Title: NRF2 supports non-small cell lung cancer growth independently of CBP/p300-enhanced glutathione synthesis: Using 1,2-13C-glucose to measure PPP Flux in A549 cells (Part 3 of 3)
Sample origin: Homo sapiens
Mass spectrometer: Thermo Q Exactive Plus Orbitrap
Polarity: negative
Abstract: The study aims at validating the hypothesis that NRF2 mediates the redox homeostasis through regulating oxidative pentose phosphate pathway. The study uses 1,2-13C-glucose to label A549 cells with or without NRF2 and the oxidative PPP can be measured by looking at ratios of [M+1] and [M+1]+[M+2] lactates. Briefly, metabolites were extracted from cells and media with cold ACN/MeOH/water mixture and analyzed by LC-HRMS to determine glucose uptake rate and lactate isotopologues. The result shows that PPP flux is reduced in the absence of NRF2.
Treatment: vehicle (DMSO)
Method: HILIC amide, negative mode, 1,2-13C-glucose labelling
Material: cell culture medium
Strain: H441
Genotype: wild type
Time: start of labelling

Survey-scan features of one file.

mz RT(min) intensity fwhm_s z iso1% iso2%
629.285 0.96 4.5e5 2 1 50 -
417.251 0.96 4.3e5 3 - - -
392.846 0.96 4.0e5 7 - - -
648.004 0.96 3.9e5 3 1 37 -
417.322 0.96 3.8e5 2 - - -
525.041 0.96 2.7e5 3 - - -
227.004 0.96 2.4e5 5 - - -
567.535 0.96 2.3e5 2 - - -
377.021 0.96 2.0e5 3 - - -
342.032 0.96 1.9e5 2 - - -
343.285 0.96 1.9e5 5 - - -
526.041 0.96 1.9e5 2 - - -
700.982 0.96 1.9e5 5 - - -
628.962 0.96 1.8e5 2 - - -
323.171 0.96 1.6e5 3 - - -
173.117 0.96 1.6e5 7 - - -
275.165 0.96 1.2e5 2 - - -
348.029 0.96 1.0e5 2 - - -
585.008 0.96 8.3e5 3 1 53 35
583.298 0.96 6.7e5 2 1 42 -
410.222 0.96 4.3e5 3 - - -
380.256 0.96 3.5e5 3 - - -
539.504 0.96 3.4e5 2 1 45 -
523.331 0.96 2.8e5 2 - - -
624.982 0.96 2.3e5 3 1 48 -
389.291 0.96 2.1e5 3 - - -
156.997 0.96 1.9e5 40 - - -
298.239 0.96 1.8e5 3 - - -
207.139 0.96 1.4e5 2 - - -
92.020 0.96 1.3e5 3 - - -
661.025 0.96 1.3e5 3 - - -
74.989 0.96 1.3e5 4 - - -
75.007 0.96 1.0e5 7 - - -
191.107 0.96 9.7e4 2 - - -
630.485 0.97 9.6e5 2 1 33 -
337.236 0.97 8.9e5 3 1 36 -
555.266 0.97 8.4e5 2 1 43 -
298.046 0.97 7.7e5 4 - - -
565.015 0.97 6.0e5 3 1 45 -
171.102 0.97 5.4e5 4 - - -
381.881 0.97 5.3e5 19 - - -
299.044 0.97 5.2e5 4 - - -
63.808 0.97 3.8e5 3 - - -
301.238 0.97 3.3e5 3 - - -
358.014 0.97 3.2e5 4 - - -
588.037 0.97 2.7e5 4 - - -
211.133 0.97 2.6e5 3 - - -
323.220 0.97 2.4e5 3 - - -
209.012 0.97 1.7e5 4 - - -
627.964 0.97 1.6e5 3 - - -
346.872 0.97 1.6e5 13 - - -
412.218 0.97 1.6e5 2 - - -
60.031 0.97 1.6e5 7 - - -
556.995 0.97 1.5e5 2 - - -
492.181 0.97 1.3e5 3 - - -
510.010 0.97 1.2e5 3 - - -
295.264 0.97 1.2e5 4 - - -
495.013 0.97 1.1e5 3 - - -
178.842 0.97 1.1e5 7 - - -
212.129 0.97 1.1e5 2 - - -
219.102 0.97 1.1e6 3 - - -
375.025 0.97 8.8e5 3 1 27 -
237.149 0.97 7.7e5 3 1 17 -
277.144 0.97 5.7e5 3 - - -
315.058 0.97 4.4e5 3 1 22 -
495.300 0.97 3.4e5 2 1 34 -
186.113 0.97 3.3e5 3 - - -
193.090 0.97 3.0e5 3 - - -
187.097 0.97 2.8e5 3 - - -
353.210 0.97 2.5e5 3 - - -
95.980 0.97 2.4e5 3 - - -
626.964 0.97 2.3e5 3 - - -
511.473 0.97 2.2e5 2 - - -
299.080 0.97 2.0e5 2 - - -
413.222 0.97 1.8e5 3 - - -
381.241 0.97 1.7e5 4 - - -
156.004 0.97 1.6e5 13 - - -
294.982 0.97 1.4e5 3 - - -
650.002 0.97 1.3e5 3 - - -
348.869 0.97 1.2e5 10 - - -
285.065 0.98 4.4e5 2 - - -
253.217 0.98 4.0e5 4 - - -
267.233 0.98 2.4e5 3 - - -
548.963 0.98 1.9e5 3 - - -
203.110 0.98 1.2e5 2 - - -
94.994 0.98 1.2e5 4 - - -
633.951 0.98 1.1e5 3 - - -
510.989 0.98 1.1e6 3 1 42 35
207.011 0.98 7.4e5 3 - - -
574.985 0.98 4.8e5 3 - - -
390.847 0.98 3.7e5 3 - - -
492.978 0.98 3.3e5 3 1 45 -
546.966 0.98 3.0e5 2 - - -
488.996 0.98 2.9e5 3 - - -
315.254 0.98 2.8e5 3 - - -
317.212 0.98 2.4e5 3 - - -
243.053 0.98 2.2e5 3 - - -
433.317 0.98 1.7e5 3 - - -
517.015 0.98 1.6e5 2 - - -
437.006 0.98 1.4e5 2 - - -
528.070 0.98 1.3e5 3 - - -
509.009 0.98 1.3e5 5 - - -
168.985 0.98 1.2e5 2 - - -
282.065 0.98 1.2e5 2 - - -
438.244 0.98 5.8e5 3 - - -
220.105 0.98 1.9e5 2 - - -
88.969 0.98 1.7e5 3 - - -
166.050 0.98 1.5e5 2 - - -
497.028 0.98 1.2e5 2 - - -
173.081 0.98 1.1e5 5 - - -
171.873 0.98 1.1e5 9 - - -
131.070 0.98 9.7e4 2 - - -
94.029 0.98 7.0e4 2 - - -
224.031 0.99 5.0e5 3 - - -
249.025 0.99 2.2e5 54 - - -
337.025 0.99 1.9e5 1 - - -
235.134 0.99 1.7e5 3 - - -
101.023 0.99 9.8e5 4 - - -
573.985 0.99 8.1e5 3 - - -
179.037 0.99 8.0e5 155 - - -
486.999 0.99 4.3e5 3 1 43 -
285.029 0.99 4.0e5 5 - - -
445.199 0.99 2.3e5 2 - - -
309.171 0.99 1.9e5 5 - - -
165.022 0.99 1.9e5 8 - - -
302.005 0.99 1.8e5 2 - - -
305.082 0.99 1.7e5 2 - - -
145.049 0.99 1.5e5 5 - - -
169.086 0.99 1.5e5 5 - - -
390.204 0.99 1.4e5 2 - - -
571.010 0.99 1.3e5 2 - - -
152.034 0.99 1.2e5 2 - - -
295.228 0.99 1.2e5 4 - - -
200.998 0.99 1.1e5 3 - - -
128.034 0.99 9.1e4 7 - - -
197.092 0.99 9.0e4 9 - - -
249.100 1.00 5.0e5 8 - - -
213.185 1.00 2.8e5 16 - - -
169.876 1.00 2.3e5 2 - - -
666.013 1.00 2.0e5 2 - - -
128.996 1.00 1.4e5 3 - - -
605.042 1.00 1.2e5 2 - - -
157.049 1.00 1.1e5 3 - - -
593.130 1.00 1.1e5 3 - - -
196.024 1.00 1.1e5 5 - - -
208.015 1.00 7.7e4 2 - - -
333.220 1.00 3.3e5 3 - - -
606.047 1.00 2.1e5 2 - - -
490.997 1.00 1.7e5 3 - - -
155.107 1.00 1.5e5 4 - - -
448.174 1.00 1.3e5 2 - - -
326.139 1.00 1.1e5 2 - - -
271.013 1.00 1.1e5 2 - - -
239.201 1.00 1.1e5 9 - - -
185.027 1.00 9.9e4 3 - - -
473.947 1.00 7.0e4 2 - - -
277.181 1.01 5.7e5 3 1 27 -
301.006 1.01 5.4e5 4 - - -
496.992 1.01 4.7e5 3 1 41 -
427.032 1.01 4.2e5 2 1 36 49
249.149 1.01 2.3e5 2 - - -
197.154 1.01 1.2e5 15 - - -
116.971 1.01 9.9e4 3 - - -
335.217 1.01 9.5e4 3 - - -
72.008 1.01 8.3e4 3 - - -
499.966 1.01 8.3e5 3 1 37 22
421.281 1.01 3.4e5 2 1 28 -
155.070 1.01 2.3e5 10 - - -
449.312 1.01 2.0e5 2 - - -
505.135 1.01 1.5e5 3 - - -
474.944 1.01 1.5e5 2 - - -
590.990 1.01 1.1e5 3 - - -
395.244 1.01 6.8e4 2 - - -
472.947 1.01 2.0e5 3 - - -
239.092 1.01 1.8e5 3 - - -
419.014 1.01 1.7e5 5 - - -
176.842 1.01 1.5e5 3 - - -
423.009 1.01 1.5e5 4 - - -
482.976 1.01 1.4e5 2 - - -
361.990 1.01 1.2e5 2 - - -
303.002 1.01 1.2e5 3 - - -
285.974 1.01 7.5e4 2 - - -
412.980 1.02 1.0e6 3 1 27 56
138.018 1.02 8.3e5 3 - - -
208.046 1.02 3.8e5 3 - - -
248.080 1.02 2.8e5 3 - - -
199.006 1.02 2.6e5 4 - - -
651.962 1.02 2.3e5 4 1 54 46
151.024 1.02 1.1e5 2 - - -
95.951 1.02 6.2e4 4 - - -
269.212 1.02 1.1e6 3 1 20 -
199.170 1.02 7.3e5 4 1 16 -
284.974 1.02 3.7e5 4 - - -
185.154 1.02 3.3e5 157 - - -
156.000 1.02 2.7e5 152 - - -
60.019 1.02 2.4e5 2 - - -
150.008 1.02 2.3e5 3 - - -
212.045 1.02 1.9e5 2 - - -
442.996 1.02 1.7e5 3 - - -
168.029 1.02 1.2e5 4 - - -
